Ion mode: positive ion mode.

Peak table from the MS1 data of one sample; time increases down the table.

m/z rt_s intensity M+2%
444.355 961 6.1e1 -
375.274 961 5.6e1 -
663.482 961 5.4e1 -
472.492 961 4.3e1 -
571.476 961 1.6e2 -
479.437 961 1.4e2 -
676.657 961 1.3e2 -
513.413 961 9.6e1 -
471.370 961 7.2e1 -
644.494 961 6.6e1 -
677.679 961 5.7e1 -
431.341 961 5.4e1 -
395.344 961 4.9e1 -
461.283 961 4.6e1 -
339.285 961 4.4e1 -
402.298 961 4.1e1 -
529.436 962 1.6e2 -
638.656 962 1.2e2 -
690.684 962 8.6e1 -
663.658 962 7.3e1 -
353.293 962 7.3e1 -
406.350 962 4.0e1 -
678.258 962 3.9e1 -
660.631 962 1.5e2 -
481.450 962 1.4e2 -
468.384 962 1.2e2 -
422.374 962 1.0e2 -
514.443 962 1.0e2 -
448.388 962 9.5e1 -
672.639 962 9.0e1 -
542.567 962 8.8e1 -
380.335 962 7.7e1 -
409.363 962 7.3e1 -
355.301 962 6.2e1 -
724.665 962 4.6e1 -
405.330 962 4.5e1 -
489.413 963 1.2e2 -
540.440 963 9.3e1 -
650.656 964 1.5e2 -
424.376 964 1.5e2 -
445.337 964 1.5e2 -
426.398 964 1.4e2 -
633.605 964 1.1e2 -
433.353 964 9.9e1 -
462.409 964 9.3e1 -
527.540 964 9.1e1 -
574.416 964 8.6e1 -
500.415 964 6.5e1 -
341.294 964 4.8e1 -
542.445 964 1.4e2 -
688.674 964 1.0e2 -
647.622 964 9.8e1 -
682.620 964 9.3e1 -
555.454 964 8.7e1 -
686.663 964 7.4e1 -
791.595 964 5.8e1 -
349.286 964 5.6e1 -
703.692 964 4.3e1 -
717.700 964 4.1e1 -
612.550 965 1.7e2 -
644.607 965 1.6e2 -
642.590 965 1.6e2 -
676.667 965 1.4e2 -
468.452 965 1.4e2 -
503.433 965 1.3e2 -
335.284 965 1.2e2 -
658.625 965 1.1e2 -
411.365 965 1.0e2 -
408.362 965 8.4e1 -
419.334 965 6.7e1 -
706.721 965 5.9e1 -
486.511 965 5.7e1 -
790.603 965 5.5e1 -
387.278 965 4.5e1 -
517.449 965 1.4e2 -
555.567 965 1.3e2 -
366.320 965 1.1e2 -
425.380 965 1.0e2 -
654.598 965 1.0e2 -
513.419 965 1.0e2 -
448.383 965 9.9e1 -
611.615 965 7.6e1 -
680.706 965 6.4e1 -
708.681 965 6.1e1 -
419.342 965 5.6e1 -
612.650 965 4.7e1 -
738.662 965 4.6e1 -
519.468 966 1.6e2 -
441.367 966 1.4e2 -
423.363 966 1.4e2 -
672.628 966 1.1e2 -
671.590 966 8.2e1 -
702.692 966 8.1e1 -
691.674 966 6.6e1 -
461.277 966 5.3e1 -
217.113 966 4.6e1 -
741.440 966 4.6e1 -
495.465 966 1.5e2 -
445.330 966 1.4e2 -
670.603 966 1.3e2 -
484.495 966 1.1e2 -
649.620 966 1.1e2 -
569.583 966 1.0e2 -
623.628 966 1.0e2 -
457.365 966 8.2e1 -
483.389 966 7.1e1 -
413.381 966 6.2e1 -
716.703 966 6.0e1 -
425.274 966 5.2e1 -
760.588 966 4.5e1 -
461.381 967 1.2e2 -
541.554 967 1.1e2 -
568.471 967 1.1e2 -
701.592 967 9.4e1 -
365.292 967 8.3e1 -
353.297 967 8.2e1 -
659.521 967 8.2e1 -
616.467 967 8.2e1 -
596.507 967 8.1e1 -
583.602 967 7.3e1 -
407.340 967 6.7e1 -
349.292 967 5.0e1 -
284.915 967 4.8e1 -
601.519 967 1.6e2 -
640.589 967 1.2e2 -
515.438 967 1.1e2 -
641.551 967 7.6e1 -
703.533 967 7.0e1 -
186.986 967 6.9e1 -
444.359 967 5.8e1 -
718.711 967 5.6e1 -
705.694 967 5.5e1 -
717.575 967 5.3e1 -
555.462 968 8.3e1 -
920.712 968 6.8e1 -
102.095 968 4.7e1 -
472.490 968 4.3e1 -
674.651 968 1.3e2 -
621.615 968 1.3e2 -
613.528 968 1.2e2 -
499.409 968 9.5e1 -
663.648 968 9.3e1 -
380.331 968 9.0e1 -
409.354 968 6.8e1 -
291.259 968 6.6e1 -
525.414 968 6.5e1 -
461.283 968 6.5e1 -
653.674 968 5.8e1 -
215.132 968 4.1e1 -
599.526 969 1.2e2 -
141.002 969 7.4e1 -
700.680 969 6.3e1 -
405.331 969 4.8e1 -
584.514 969 1.7e2 -
658.525 969 1.7e2 -
545.476 969 1.6e2 -
624.637 969 1.4e2 -
573.406 969 1.4e2 -
574.437 969 1.3e2 -
483.471 969 9.6e1 -
666.680 969 8.6e1 -
686.654 969 8.4e1 -
355.302 969 8.3e1 -
677.673 969 6.2e1 -
420.360 969 5.0e1 -
417.331 969 4.4e1 -
341.289 969 4.3e1 -
343.306 969 3.9e1 -
585.507 970 1.1e2 -
690.677 970 1.1e2 -
641.561 970 9.8e1 -
399.299 970 7.5e1 -
556.580 970 7.4e1 -
704.686 970 7.2e1 -
415.311 970 7.1e1 -
665.674 970 6.8e1 -
519.462 970 1.5e2 -
467.434 970 1.3e2 -
465.347 970 1.1e2 -
637.642 970 9.4e1 -
433.360 970 8.9e1 -
661.638 970 7.8e1 -
597.614 970 6.9e1 -
514.539 970 5.2e1 -
471.469 970 4.0e1 -
685.535 971 1.5e2 -
587.536 971 1.1e2 -
627.558 971 9.3e1 -
702.685 971 8.9e1 -
394.352 971 7.2e1 -
710.638 971 6.2e1 -
398.372 971 4.8e1 -
382.342 971 4.7e1 -
530.468 971 1.6e2 -
478.437 971 1.6e2 -
649.637 971 1.3e2 -
453.412 971 1.1e2 -
569.474 971 1.1e2 -
421.352 971 9.7e1 -
631.591 971 9.7e1 -
429.323 971 7.7e1 -
514.435 971 7.7e1 -
660.488 971 6.8e1 -
363.290 971 6.7e1 -
338.342 971 6.0e1 -
934.733 971 3.9e1 -
567.570 972 1.5e2 -
451.398 972 1.3e2 -
515.429 972 1.2e2 -
682.607 972 1.0e2 -
488.414 972 1.0e2 -
657.578 972 1.0e2 -
672.640 972 9.9e1 -
397.347 972 7.8e1 -
651.655 972 7.4e1 -
408.367 972 7.4e1 -
774.596 972 4.0e1 -
662.653 972 1.6e2 -
619.595 972 1.4e2 -
557.470 972 1.4e2 -
543.456 972 1.3e2 -
513.424 972 1.1e2 -
472.390 972 5.8e1 -
485.500 972 5.5e1 -
663.481 972 5.5e1 -
780.667 972 3.8e1 -
438.392 973 1.6e2 -
626.561 973 1.5e2 -
461.387 973 1.2e2 -
635.623 973 1.1e2 -
473.379 973 1.1e2 -
366.317 973 9.2e1 -
647.628 973 8.4e1 -
713.627 973 7.1e1 -
419.337 973 6.9e1 -
611.629 973 6.6e1 -
681.572 973 6.4e1 -
695.582 973 6.1e1 -
472.377 973 5.7e1 -
756.654 973 5.4e1 -
369.322 973 4.3e1 -
559.497 973 1.3e2 -
637.542 973 6.8e1 -
407.340 973 6.7e1 -
102.094 973 4.8e1 -
526.439 974 1.7e2 -
410.358 974 1.6e2 -
479.431 974 1.5e2 -
595.498 974 8.5e1 -
692.711 974 7.9e1 -
426.398 974 7.8e1 -
457.356 974 7.5e1 -
716.704 974 5.4e1 -
725.617 974 5.4e1 -
395.339 974 5.2e1 -
542.452 974 1.7e2 -
589.550 974 1.6e2 -
490.433 974 1.4e2 -
452.415 974 1.4e2 -
501.410 974 1.1e2 -
555.571 974 1.0e2 -
597.512 974 1.0e2 -
483.467 974 1.0e2 -
625.527 974 8.1e1 -
704.537 974 5.6e1 -
282.283 974 4.8e1 -
405.325 974 4.7e1 -
650.648 975 1.6e2 -
571.479 975 1.6e2 -
607.585 975 1.6e2 -
664.671 975 1.3e2 -
624.538 975 1.1e2 -
422.373 975 9.0e1 -
533.381 975 7.1e1 -
710.648 975 6.6e1 -
659.636 975 6.4e1 -
666.576 975 6.2e1 -
282.288 975 5.3e1 -
730.713 975 4.9e1 -
402.301 975 4.4e1 -
605.574 975 1.7e2 -
603.560 975 1.7e2 -
575.532 975 1.6e2 -
504.453 975 1.6e2 -
530.462 975 1.4e2 -
391.297 975 1.1e2 -
371.106 975 8.5e1 -
639.656 975 6.2e1 -
387.277 975 4.6e1 -
732.723 975 4.3e1 -
601.538 976 1.4e2 -
487.387 976 1.3e2 -
527.434 976 1.3e2 -
464.415 976 1.2e2 -
633.614 976 1.0e2 -
642.213 976 1.0e2 -
712.633 976 1.0e2 -
623.630 976 9.2e1 -
643.216 976 8.3e1 -
611.530 976 8.1e1 -
702.694 976 7.7e1 -
663.664 976 6.9e1 -
182.971 976 6.3e1 -
716.551 976 5.6e1 -
431.344 976 4.9e1 -
424.376 976 1.5e2 -
425.378 976 1.2e2 -
627.543 976 1.1e2 -
644.490 976 6.7e1 -
598.619 976 5.3e1 -
697.442 977 1.6e2 -
445.336 977 1.4e2 -
435.371 977 1.3e2 -
449.384 977 1.3e2 -
516.452 977 1.2e2 -
609.613 977 1.1e2 -
489.416 977 1.0e2 -
499.395 977 8.3e1 -
427.389 977 7.3e1 -
456.452 977 7.3e1 -
474.406 977 7.2e1 -
499.504 977 7.2e1 -
744.600 977 5.7e1 -
341.285 977 5.6e1 -
375.276 977 4.2e1 -
491.434 977 1.5e2 -
654.596 977 1.4e2 -
477.417 977 1.4e2 -
513.416 977 1.1e2 -
497.486 977 1.1e2 -
690.685 977 1.1e2 -
704.696 977 8.1e1 -
353.293 977 6.9e1 -
714.691 977 6.3e1 -
621.603 978 1.4e2 -
516.447 978 1.2e2 -
688.665 978 1.1e2 -
453.410 978 1.1e2 -
677.651 978 8.9e1 -
726.644 978 8.5e1 -
707.505 978 7.0e1 -
103.961 978 6.6e1 -
497.390 978 5.7e1 -
969.667 978 4.7e1 -
664.662 978 1.5e2 -
660.639 978 1.5e2 -
459.366 978 1.1e2 -
473.373 978 9.8e1 -
569.474 978 9.7e1 -
389.295 978 7.1e1 -
611.636 978 6.9e1 -
368.316 978 6.7e1 -
964.722 978 6.1e1 -
385.293 978 4.4e1 -
606.285 979 1.7e2 -
608.303 979 1.4e2 -
702.540 979 1.1e2 -
698.627 979 9.9e1 -
460.384 979 9.5e1 -
336.318 979 7.8e1 -
457.362 979 7.5e1 -
354.292 979 6.9e1 -
643.566 979 1.1e2 -
555.460 979 1.1e2 -
515.431 979 9.2e1 -
446.368 979 7.0e1 -
217.111 979 5.8e1 -
528.559 979 5.3e1 -
694.719 979 4.7e1 -
406.344 979 4.3e1 -
678.256 979 3.9e1 -
585.499 980 1.2e2 -
500.414 980 9.0e1 -
925.650 980 8.3e1 -
429.324 980 7.3e1 -
409.359 980 7.0e1 -
680.706 980 6.1e1 -
470.372 980 4.4e1 -
428.411 980 4.4e1 -
343.309 980 4.3e1 -
591.566 980 1.5e2 -
445.337 980 1.5e2 -
672.632 980 1.3e2 -
476.423 980 1.1e2 -
569.584 980 1.1e2 -
502.431 980 1.0e2 -
609.504 980 7.2e1 -
369.328 980 4.7e1 -
660.630 981 1.6e2 -
581.579 981 1.5e2 -
607.600 981 1.4e2 -
920.691 981 1.3e2 -
467.431 981 1.2e2 -
881.625 981 1.1e2 -
616.465 981 1.0e2 -
658.635 981 9.3e1 -
363.291 981 6.5e1 -
500.522 981 5.2e1 -
642.572 981 1.6e2 -
401.293 981 1.5e2 -
